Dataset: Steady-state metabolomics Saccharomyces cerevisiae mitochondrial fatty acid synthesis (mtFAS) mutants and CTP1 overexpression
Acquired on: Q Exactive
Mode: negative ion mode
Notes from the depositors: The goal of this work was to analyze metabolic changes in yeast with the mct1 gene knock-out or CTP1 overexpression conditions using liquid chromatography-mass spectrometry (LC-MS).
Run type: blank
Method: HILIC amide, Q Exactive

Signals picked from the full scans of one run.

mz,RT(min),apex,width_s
337.153,2.87,9.0e5,2
334.153,2.87,8.2e5,2
200.083,2.87,8.2e5,2
134.047,2.87,1.0e6,8
212.069,2.89,1.2e6,7
164.058,2.89,1.1e6,7
234.078,2.89,1.0e6,18
106.038,2.89,2.9e6,7
145.040,2.89,8.9e5,4
207.042,2.90,9.9e5,10
144.021,2.90,3.6e6,10
144.044,2.90,3.3e6,9
114.010,2.90,1.9e6,4
128.013,2.90,1.3e6,4
91.013,2.90,1.3e6,8
206.047,2.90,1.0e6,10
154.029,2.90,9.5e5,2
163.026,2.91,1.0e6,16
104.026,2.91,3.7e6,24
119.049,2.91,2.0e6,18
120.044,2.91,1.6e6,8
147.040,2.91,1.2e6,15
132.032,2.91,7.9e5,5
118.005,2.92,3.6e6,6
124.015,2.92,2.9e6,4
102.010,2.92,2.9e6,3
119.037,2.92,2.5e6,20
171.031,2.92,2.1e6,15
136.015,2.92,1.7e6,7
84.029,2.92,1.7e6,11
185.058,2.92,1.5e6,20
183.042,2.92,1.4e6,12
172.027,2.92,1.2e6,11
108.034,2.92,1.1e6,4
169.040,2.92,1.1e6,5
145.028,2.92,1.0e6,15
166.016,2.92,1.0e6,3
158.060,2.92,9.6e5,23
135.032,2.92,3.4e6,16
186.042,2.92,3.1e6,3
174.042,2.92,2.9e6,3
156.032,2.92,2.5e6,3
97.005,2.92,2.2e6,7
130.029,2.92,1.9e6,5
168.032,2.92,1.9e6,3
224.058,2.92,1.8e6,13
183.031,2.92,1.7e6,11
180.032,2.92,1.4e6,8
251.069,2.92,1.4e6,8
169.016,2.92,1.3e6,4
170.036,2.92,1.2e6,7
210.042,2.92,1.2e6,7
184.027,2.92,1.1e6,12
162.042,2.92,1.0e6,18
137.055,2.92,9.7e5,33
160.015,2.92,9.1e5,11
113.036,2.92,7.8e5,7
142.016,2.92,1.9e6,8
101.000,2.93,1.4e6,11
122.040,2.93,7.9e5,8
99.020,2.94,3.3e6,13
134.047,2.95,1.1e6,2
105.034,2.96,1.1e6,20
80.002,2.96,1.6e6,7
96.046,2.96,7.9e5,8
173.066,2.97,2.2e6,12
303.111,2.97,2.2e6,3
285.111,2.97,1.8e6,2
266.079,2.97,1.4e6,2
106.049,2.97,1.3e6,10
295.106,2.97,1.3e6,3
248.069,2.97,1.1e6,4
205.110,2.97,9.7e5,1
145.041,2.97,9.7e5,7
234.100,2.97,9.0e5,3
329.127,2.97,8.5e5,3
106.045,2.97,3.6e6,3
106.037,2.97,3.4e6,2
106.046,2.97,1.6e6,4
122.056,2.97,1.5e6,13
157.016,2.98,1.3e6,10
174.050,2.98,9.3e5,2
106.018,2.98,8.0e5,9
113.000,2.98,7.9e5,10
296.126,2.98,2.8e6,3
270.111,2.98,2.3e6,3
268.132,2.98,2.2e6,9
267.111,2.98,2.0e6,1
167.037,2.98,1.9e6,16
309.122,2.98,1.9e6,2
221.058,2.98,1.5e6,13
330.122,2.98,1.5e6,3
185.066,2.98,1.1e6,18
347.137,2.98,1.1e6,3
161.036,2.98,9.9e5,41
297.122,2.98,9.7e5,2
182.072,2.98,8.8e5,7
141.046,2.98,7.9e5,2
299.126,2.98,7.8e5,2
159.056,2.98,7.8e5,3
134.895,2.99,2.9e6,2
197.066,2.99,9.7e5,24
96.060,3.00,1.0e6,2
220.063,3.00,1.3e6,9
145.040,3.00,1.0e6,7
112.052,3.01,8.0e5,3
96.964,3.02,8.8e5,6
106.038,3.02,2.1e6,3
118.045,3.02,8.9e5,12
238.085,3.03,4.0e6,9
249.089,3.03,3.7e6,9
134.060,3.03,3.5e6,24
240.100,3.03,3.2e6,14
235.074,3.03,2.9e6,14
208.063,3.03,2.9e6,25
250.085,3.03,2.9e6,11
279.111,3.03,2.7e6,2
226.085,3.03,2.6e6,7
268.095,3.03,2.4e6,7
262.084,3.03,2.2e6,2
267.111,3.03,2.0e6,1
173.058,3.03,1.9e6,2
228.101,3.03,1.7e6,9
331.142,3.03,1.6e6,6
137.083,3.03,1.5e6,2
304.131,3.03,1.5e6,6
306.111,3.03,1.5e6,4
288.100,3.03,1.4e6,7
307.106,3.03,1.3e6,5
275.105,3.03,1.2e6,11
267.136,3.03,1.2e6,9
371.148,3.03,1.1e6,5
247.074,3.03,1.0e6,23
207.068,3.03,9.7e5,2
315.111,3.03,9.5e5,4
356.138,3.03,9.2e5,7
359.148,3.03,9.1e5,2
253.096,3.03,9.1e5,3
152.083,3.03,8.9e5,7
137.060,3.03,8.7e5,3
190.082,3.03,8.6e5,29
316.106,3.03,8.3e5,4
162.087,3.03,8.2e5,32
162.050,3.03,8.1e5,6
243.136,3.03,8.1e5,5
270.147,3.03,7.9e5,3
103.031,3.03,2.0e6,19
211.063,3.03,1.7e6,18
140.026,3.03,1.7e6,22
134.056,3.03,1.5e6,17
106.046,3.03,1.4e6,4
133.057,3.03,1.3e6,23
174.087,3.03,1.3e6,13
277.095,3.04,1.9e6,3
209.058,3.04,1.7e6,15
281.127,3.04,1.4e6,3
347.137,3.04,1.3e6,2
374.148,3.04,1.1e6,3
324.121,3.04,1.1e6,6
274.084,3.04,1.0e6,2
348.132,3.04,1.0e6,2
243.089,3.04,8.9e5,7
312.121,3.04,8.4e5,9
135.971,3.04,8.3e5,7
145.016,3.04,2.9e6,2
197.047,3.04,1.6e6,13
134.000,3.04,9.5e5,2
169.040,3.04,9.2e5,7
131.013,3.04,9.1e5,8
205.110,3.06,8.5e5,4
128.013,3.06,1.4e6,4
250.110,3.07,1.2e6,9
333.158,3.07,1.2e6,8
180.042,3.07,8.2e5,6
187.074,3.07,4.0e6,21
267.100,3.07,3.4e6,6
305.127,3.07,3.1e6,2
276.100,3.07,3.1e6,8
291.111,3.07,2.5e6,2
290.116,3.07,2.4e6,4
187.082,3.07,2.3e6,6
294.111,3.07,2.3e6,4
186.067,3.07,2.3e6,23
293.127,3.07,2.3e6,2
263.105,3.07,2.3e6,5
123.068,3.07,2.1e6,4
317.127,3.07,2.1e6,4
319.142,3.07,2.0e6,3
307.142,3.07,1.7e6,3
279.100,3.07,1.7e6,1
178.074,3.07,1.5e6,2
335.137,3.07,1.5e6,2
318.122,3.07,1.5e6,7
256.095,3.07,1.4e6,4
319.106,3.07,1.4e6,4
184.071,3.07,1.3e6,7
344.137,3.07,1.3e6,4
234.078,3.07,1.3e6,4
189.090,3.07,1.3e6,12
295.131,3.07,1.2e6,7
320.137,3.07,1.2e6,7
334.153,3.07,1.2e6,6
265.095,3.07,1.2e6,2
254.080,3.07,1.1e6,9
269.079,3.07,1.0e6,19
293.116,3.07,1.0e6,7
298.106,3.07,8.4e5,4
216.125,3.07,8.3e5,5
134.047,3.07,1.2e6,7
151.071,3.07,1.0e6,6
245.079,3.07,9.4e5,9
114.010,3.08,1.6e6,6
225.053,3.08,8.9e5,12
203.077,3.08,8.9e5,8
103.018,3.09,1.5e6,2
160.015,3.09,8.3e5,8
222.079,3.10,3.7e6,26
176.094,3.10,3.5e6,3
282.111,3.10,3.4e6,2
254.116,3.10,3.1e6,2
269.116,3.10,3.1e6,2
187.099,3.10,3.0e6,2
280.131,3.10,3.0e6,2
292.132,3.10,2.7e6,2
238.110,3.10,2.7e6,3
265.121,3.10,2.7e6,2
281.115,3.10,2.2e6,2
332.137,3.10,2.1e6,2
229.121,3.10,2.1e6,2
303.111,3.10,2.0e6,2
323.137,3.10,1.8e6,2
277.120,3.10,1.7e6,2
283.131,3.10,1.5e6,5
163.099,3.10,1.5e6,2
151.099,3.10,1.4e6,7
190.110,3.10,1.4e6,6
358.153,3.10,1.4e6,7
294.147,3.10,1.3e6,8
256.120,3.10,1.3e6,4
255.136,3.10,1.3e6,6
337.153,3.10,1.2e6,4
289.095,3.10,1.2e6,7
182.072,3.10,1.1e6,4
228.125,3.10,1.1e6,7
321.158,3.10,1.1e6,3
192.089,3.10,1.1e6,6
256.132,3.10,1.0e6,6
217.092,3.10,9.5e5,2
272.115,3.10,8.6e5,7
267.119,3.10,8.2e5,3
279.136,3.10,8.2e5,8
113.000,3.10,8.6e5,6
123.061,3.10,8.5e5,5
129.046,3.11,2.6e6,73
280.095,3.11,2.4e6,6
321.121,3.11,1.9e6,2
346.153,3.11,1.9e6,3
284.127,3.11,1.7e6,2
225.078,3.11,1.7e6,1
211.099,3.11,1.5e6,7
302.116,3.11,1.3e6,2
157.060,3.11,1.2e6,7
349.153,3.11,1.2e6,3
203.069,3.11,1.2e6,6
306.122,3.11,1.1e6,2
348.132,3.11,1.1e6,3
282.147,3.11,1.1e6,9
148.088,3.11,1.1e6,3
134.047,3.11,1.0e6,5
278.079,3.11,1.0e6,8
297.122,3.11,1.0e6,8
310.106,3.11,1.0e6,6
224.069,3.11,1.0e6,11
207.068,3.11,1.0e6,3
120.033,3.11,8.8e5,5
207.042,3.11,8.6e5,4
164.066,3.12,1.4e6,32
101.000,3.12,1.0e6,3
172.052,3.13,3.9e6,75
170.073,3.13,3.7e6,25
241.121,3.13,3.6e6,3
253.121,3.13,3.3e6,2
215.105,3.13,3.1e6,2
175.099,3.13,2.9e6,2
236.094,3.13,2.6e6,4
149.083,3.13,2.6e6,3
215.094,3.13,2.6e6,8
147.057,3.13,2.5e6,73
254.116,3.13,2.5e6,2
202.110,3.13,2.5e6,2
308.126,3.13,2.2e6,2
227.094,3.13,2.0e6,4
252.089,3.13,2.0e6,1
209.083,3.13,1.9e6,4
160.088,3.13,1.9e6,13
242.116,3.13,1.6e6,2
271.131,3.13,1.6e6,4
333.122,3.13,1.5e6,6
261.089,3.13,1.4e6,4
201.097,3.13,1.4e6,5
217.084,3.13,1.4e6,2
168.057,3.13,1.4e6,12
298.142,3.13,1.1e6,14
203.105,3.13,1.1e6,11
188.066,3.13,1.1e6,38
350.148,3.13,9.5e5,8
190.099,3.13,8.6e5,3
228.108,3.13,8.4e5,2
206.105,3.13,8.1e5,2
232.120,3.13,1.4e6,9
295.142,3.13,1.1e6,2
240.108,3.13,1.0e6,14
311.137,3.13,1.0e6,5
125.055,3.14,1.1e6,17
170.056,3.14,7.9e5,22
106.045,3.14,2.4e6,2
106.046,3.14,9.9e5,2
122.040,3.14,8.1e5,8
147.020,3.16,8.0e5,5
91.013,3.16,7.9e5,4
96.046,3.16,8.6e5,22
161.055,3.16,8.0e5,4
118.005,3.17,3.2e6,2
131.013,3.17,8.2e5,4
145.028,3.17,8.1e5,2
169.016,3.17,7.9e5,5
103.018,3.17,1.6e6,3
90.013,3.17,1.3e6,8
121.005,3.17,8.9e5,5
128.013,3.17,8.8e5,4
134.000,3.17,8.6e5,2
120.033,3.17,8.6e5,3
172.027,3.17,8.0e5,4
349.153,3.17,8.9e5,2
287.126,3.17,8.1e5,7
228.125,3.17,7.7e5,6
273.110,3.18,1.1e6,3
348.133,3.18,8.8e5,1
145.016,3.18,2.5e6,4
142.016,3.18,1.3e6,4
163.026,3.18,9.7e5,7
245.079,3.19,8.3e5,7
219.089,3.19,1.9e6,3
265.084,3.19,1.7e6,4
246.100,3.19,1.4e6,7
258.099,3.20,1.6e6,4
134.048,3.20,9.9e5,14
113.036,3.20,9.4e5,15
233.104,3.20,9.2e5,11
272.115,3.20,9.2e5,7
240.125,3.20,8.5e5,14
182.072,3.20,8.3e5,13
206.105,3.20,8.1e5,5
165.067,3.20,8.0e5,2
203.077,3.20,8.0e5,17
131.062,3.20,2.5e6,54
145.041,3.20,1.1e6,14
259.131,3.20,9.5e5,6
288.100,3.21,1.3e6,3
312.121,3.21,1.1e6,13
270.100,3.21,1.1e6,6
205.109,3.21,1.0e6,17
159.057,3.21,9.9e5,23
299.126,3.21,9.9e5,22
266.105,3.21,9.7e5,5
325.153,3.21,8.7e5,4
245.104,3.21,8.2e5,6
241.110,3.21,7.9e5,3
80.002,3.21,7.9e5,4
204.078,3.23,1.4e6,12
244.120,3.23,1.3e6,7
293.116,3.23,1.1e6,9
248.094,3.23,7.9e5,3
101.000,3.24,9.6e5,4
273.111,3.25,1.2e6,1
310.106,3.25,1.0e6,3
260.115,3.25,9.5e5,11
267.111,3.25,8.1e5,1
112.986,3.26,1.3e6,2
137.055,3.28,8.5e5,22
207.089,3.28,1.2e6,4
183.043,3.28,1.0e6,8
178.082,3.28,9.2e5,11
122.040,3.28,8.8e5,2
112.052,3.28,8.4e5,8
147.020,3.28,8.1e5,4
111.057,3.29,1.1e6,23
294.147,3.29,9.5e5,4
240.125,3.29,8.7e5,2
109.005,3.30,8.4e5,12
134.000,3.30,7.7e5,3
141.067,3.31,9.8e5,10
324.121,3.34,8.9e5,12
96.964,3.34,9.5e5,9
107.013,3.35,9.9e5,2
163.026,3.35,8.1e5,2
103.018,3.35,1.5e6,2
80.002,3.35,1.1e6,2
131.013,3.35,1.0e6,6
128.013,3.35,9.6e5,2
